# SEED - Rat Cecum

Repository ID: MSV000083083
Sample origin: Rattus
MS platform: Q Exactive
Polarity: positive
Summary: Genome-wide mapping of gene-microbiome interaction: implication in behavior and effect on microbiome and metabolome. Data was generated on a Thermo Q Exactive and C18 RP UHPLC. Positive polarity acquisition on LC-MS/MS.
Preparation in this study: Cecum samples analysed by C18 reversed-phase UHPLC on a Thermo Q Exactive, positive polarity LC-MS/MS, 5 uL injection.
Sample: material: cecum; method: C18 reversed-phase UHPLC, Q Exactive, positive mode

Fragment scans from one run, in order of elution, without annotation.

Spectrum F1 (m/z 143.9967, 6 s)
          MZ       Height
-------------------------
      84.960          100
     120.023           23
     122.019           20
     102.970           16
      97.007            7
     120.981            5
     102.948            4
      84.938            4
     121.966            4

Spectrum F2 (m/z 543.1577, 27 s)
          MZ       Height
-------------------------
     159.028          100
     174.038           39
     275.075           23
     291.069           13
     175.022           12
     290.085            5
      70.065            3
     169.174            3
     173.889            3
      57.063            3

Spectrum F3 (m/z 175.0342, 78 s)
          MZ       Height
-------------------------
     146.060          100
     175.034           71
     147.064           14
     128.050            7
      71.975            6
      62.023            6
      54.003            6
      84.029            6
      54.070            5

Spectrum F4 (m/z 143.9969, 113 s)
          MZ       Height
-------------------------
      84.960          100
     122.019           31
     120.024           29
     102.970           22
      97.007            7
     120.981            6
     121.966            2

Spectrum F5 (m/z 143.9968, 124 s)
          MZ       Height
-------------------------
      84.960          100
     122.019           38
     120.024           35
     102.970           20
      97.008           11
     120.981            6
      86.096            5
     121.966            3
     102.013            2

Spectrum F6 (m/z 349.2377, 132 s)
          MZ       Height
-------------------------
     349.237          100
     283.204           11
     295.204           10
     147.117           10
     107.086            9
     301.216            8
     145.100            8
     313.217            7
     157.098            7
      70.065            7
      86.096            6
      81.070            6
     183.038            6
     119.085            6

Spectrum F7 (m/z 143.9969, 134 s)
          MZ       Height
-------------------------
      84.960          100
     120.024           44
     122.019           40
     102.970           17
      97.007           13
      86.097            7
     121.966            6
     120.981            6
      78.997            3
     102.013            3
      72.081            2

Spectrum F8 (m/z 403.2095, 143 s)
          MZ       Height
-------------------------
     403.210          100
      86.096           11
      72.081            6
     176.796            5
      73.922            5
      70.065            4
      55.961            4
      79.068            4

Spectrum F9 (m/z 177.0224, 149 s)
          MZ       Height
-------------------------
     177.022          100
      56.965           28
      88.022            7
     120.080            7
      90.058            6
     159.010            6
      73.934            6
      99.033            6
      52.960            4

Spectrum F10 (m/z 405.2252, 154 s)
          MZ       Height
-------------------------
     405.225          100
     387.214           13
      86.096            2
     134.152            1
      84.081            1

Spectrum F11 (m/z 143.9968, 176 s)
          MZ       Height
-------------------------
      84.960          100
     122.019           56
     120.024           45
      97.008           16
     102.970           12
     121.966           12
     103.054            5
     102.013            4
      86.097            4
     117.070            3
     120.981            3
      60.958            3
     121.027            3
     105.070            2

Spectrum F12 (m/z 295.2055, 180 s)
          MZ       Height
-------------------------
     295.205          100
     277.195           14
     221.132           10
     170.197            8
      85.105            7
      86.097            7
      69.049            7
     111.954            6

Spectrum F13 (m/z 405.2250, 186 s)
          MZ       Height
-------------------------
     405.224          100
     387.214           12
      86.096            1
     388.218            1
     312.140            1

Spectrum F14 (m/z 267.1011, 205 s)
          MZ       Height
-------------------------
     267.099          100
     249.091           54
     221.096           32
     225.091           31
     107.049           12
     207.080            8
     159.117            5

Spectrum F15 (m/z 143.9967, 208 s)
          MZ       Height
-------------------------
      84.960          100
     122.019           76
     120.024           58
      97.007           20
     121.966           19
     102.970           18
      60.958           13
     102.013            8
      62.929            4
     117.069            3
     128.062            3
      88.023            3
      79.018            2
     120.965            2

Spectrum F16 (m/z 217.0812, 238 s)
          MZ       Height
-------------------------
     157.026          100
     217.082           50
     158.030           12
      80.948            5
      70.066            3
     206.165            3
      62.982            3
      70.897            3

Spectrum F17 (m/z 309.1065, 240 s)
          MZ       Height
-------------------------
     309.107          100
     159.039           22
     216.101            5
     109.101            2
     291.098            2
     146.986            2
      79.974            2

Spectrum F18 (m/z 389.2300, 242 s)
          MZ       Height
-------------------------
     389.232          100
     353.247           23
     371.258           15
      95.086           10
     145.101            8
     171.117            7
     109.976            7
     178.922            6

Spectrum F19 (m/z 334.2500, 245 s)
          MZ       Height
-------------------------
     334.246          100
     107.085           22
     315.227           20
     147.117           16
     133.101           14
     159.117           14
     323.242           11
     109.101           11
     135.117           10
     146.106           10
     145.101           10
      81.070           10
     121.101            9
     279.208            9

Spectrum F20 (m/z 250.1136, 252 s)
          MZ       Height
-------------------------
     182.049          100
     250.112           44
     194.049           16
      69.070           16
     134.046            5
     183.052            2

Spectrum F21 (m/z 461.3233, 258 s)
          MZ       Height
-------------------------
     461.326          100
     389.251           21
     225.987            4
     109.101            4
      77.871            4

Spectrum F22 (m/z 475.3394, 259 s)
          MZ       Height
-------------------------
     475.339          100
     141.166            5
      58.496            3
      99.731            3
      60.879            3
      58.133            3
      56.151            3

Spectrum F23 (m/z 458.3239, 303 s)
          MZ       Height
-------------------------
     458.324          100
     253.197            2
     280.866            1
     222.891            1
     119.086            1

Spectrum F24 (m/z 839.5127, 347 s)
          MZ       Height
-------------------------
     411.198          100
     429.208           71
     409.182           11
     430.216            9
     412.198            8
     427.191            8
     818.797            7
     447.217            7
     464.554            6
     238.284            5
     174.839            5

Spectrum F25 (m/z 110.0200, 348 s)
          MZ       Height
-------------------------
      87.004          100
      96.009           13
      67.055           12
      77.999            9
      72.937            4
      81.070            3
      90.948            3
      86.006            3

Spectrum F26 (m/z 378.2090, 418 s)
          MZ       Height
-------------------------
     337.182          100
     335.167           50
     355.194           46
     338.186           13
     356.196            5
     336.173            4
     340.028            4
     353.177            4
     333.150            4
     293.200            3
     123.045            3
     314.215            3
     203.861            3
      91.975            3

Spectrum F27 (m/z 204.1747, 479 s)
          MZ       Height
-------------------------
     113.964          100
     131.974           44
     204.175           13
     154.990            7
      72.937            7
     112.966            5

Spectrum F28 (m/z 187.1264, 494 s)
          MZ       Height
-------------------------
     187.122          100
      88.022           76
     122.964           60
      83.086           14
     154.955            9
     145.981            9
     112.971            8

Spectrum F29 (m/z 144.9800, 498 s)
          MZ       Height
-------------------------
     121.966          100
      62.929           19
     103.955           15
     120.965            3
     144.982            3

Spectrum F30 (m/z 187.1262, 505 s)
          MZ       Height
-------------------------
     187.123          100
      88.021           63
     122.964           52
     145.980            8
      83.086            8
      70.079            6
     128.116            6
     115.104            6
      80.868            5

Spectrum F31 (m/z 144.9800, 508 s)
          MZ       Height
-------------------------
     121.966          100
      62.929           20
     103.955           13
     144.982            3
     120.965            3

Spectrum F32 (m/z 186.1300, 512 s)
          MZ       Height
-------------------------
     186.128          100
     122.964           40
      88.022           19
     120.965            9
     145.980            9
     143.851            5
      84.008            5

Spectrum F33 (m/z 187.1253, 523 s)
          MZ       Height
-------------------------
     187.122          100
      88.021           49
     122.964           42
      83.086            6
     145.980            6
     168.996            5
      80.051            3

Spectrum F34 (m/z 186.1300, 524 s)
          MZ       Height
-------------------------
     186.127          100
     122.965           24
      88.022           20
     120.965            6
     121.967            4
      60.994            3
      72.964            3

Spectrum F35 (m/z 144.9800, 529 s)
          MZ       Height
-------------------------
     121.966          100
      62.929           21
     103.955           14
     144.982            4
     120.965            2

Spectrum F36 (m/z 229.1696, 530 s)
          MZ       Height
-------------------------
     229.170          100
      61.085            3

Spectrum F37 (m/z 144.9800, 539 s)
          MZ       Height
-------------------------
     121.966          100
      62.929           19
     103.955           13
     144.982            5
     120.965            4

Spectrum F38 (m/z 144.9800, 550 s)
          MZ       Height
-------------------------
     121.966          100
      62.929           19
     103.955           13
     120.965            4
     144.982            3

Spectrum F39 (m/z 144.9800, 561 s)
          MZ       Height
-------------------------
     121.966          100
      62.929           21
     103.955           13
     144.982            4
     120.965            2

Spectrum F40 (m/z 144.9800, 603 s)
          MZ       Height
-------------------------
     121.966          100
      62.929           16
     103.955           13
     144.983            4

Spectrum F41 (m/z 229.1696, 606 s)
          MZ       Height
-------------------------
     229.170          100
     199.851            4
      94.118            4
      89.067            4

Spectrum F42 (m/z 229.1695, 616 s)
          MZ       Height
-------------------------
     229.170          100
      64.916            4
     161.098            4

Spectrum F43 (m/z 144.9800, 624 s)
          MZ       Height
-------------------------
     121.966          100
      62.929           22
     103.955           11
     120.965            5

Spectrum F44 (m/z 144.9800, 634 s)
          MZ       Height
-------------------------
     121.966          100
      62.929           23
     103.956           14
     144.982            3
     120.965            2

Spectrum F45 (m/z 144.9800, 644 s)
          MZ       Height
-------------------------
     121.966          100
      62.929           19
     103.955           14
     144.982            4

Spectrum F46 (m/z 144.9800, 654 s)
          MZ       Height
-------------------------
     121.966          100
      62.929           22
     103.956           14
     144.982            4
     120.965            4

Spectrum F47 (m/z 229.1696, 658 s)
          MZ       Height
-------------------------
     229.169          100
     200.130            4
     134.929            3

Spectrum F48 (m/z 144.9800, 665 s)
          MZ       Height
-------------------------
     121.966          100
      62.929           14
     103.955           14
     144.983            3

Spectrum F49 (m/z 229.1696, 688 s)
          MZ       Height
-------------------------
     229.170          100
      90.286            4
      68.259            4
      71.769            4
      95.638            4

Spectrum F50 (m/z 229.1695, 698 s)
          MZ       Height
-------------------------
     229.170          100
     158.619            3
     122.560            3
      55.168            3
      55.452            2
      57.938            2
      51.570            2

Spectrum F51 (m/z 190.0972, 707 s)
          MZ       Height
-------------------------
     190.096          100
     148.087           24
     107.060           24
     125.071           19
     148.112           15
     172.087           14
     149.082           11
     173.083            9
      84.044            7
     149.071            6
     108.056            5
      66.034            4
     149.107            4
     162.103            4

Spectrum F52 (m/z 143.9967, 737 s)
          MZ       Height
-------------------------
      84.960          100
     122.019           76
     120.023           41
     121.966           34
     102.970           16
      97.007           16
     120.965            7
      62.929            7
      83.930            7
     102.948            6
     120.981            6
     102.013            4
     103.955            3
     119.951            2

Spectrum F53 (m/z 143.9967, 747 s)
          MZ       Height
-------------------------
      84.960          100
     122.019           35
     120.024           27
     102.970           17
      97.008           13
     121.966            7
     102.948            6
     120.981            4
     126.955            4
      83.930            4
      84.937            4
     120.965            3
     125.964            3
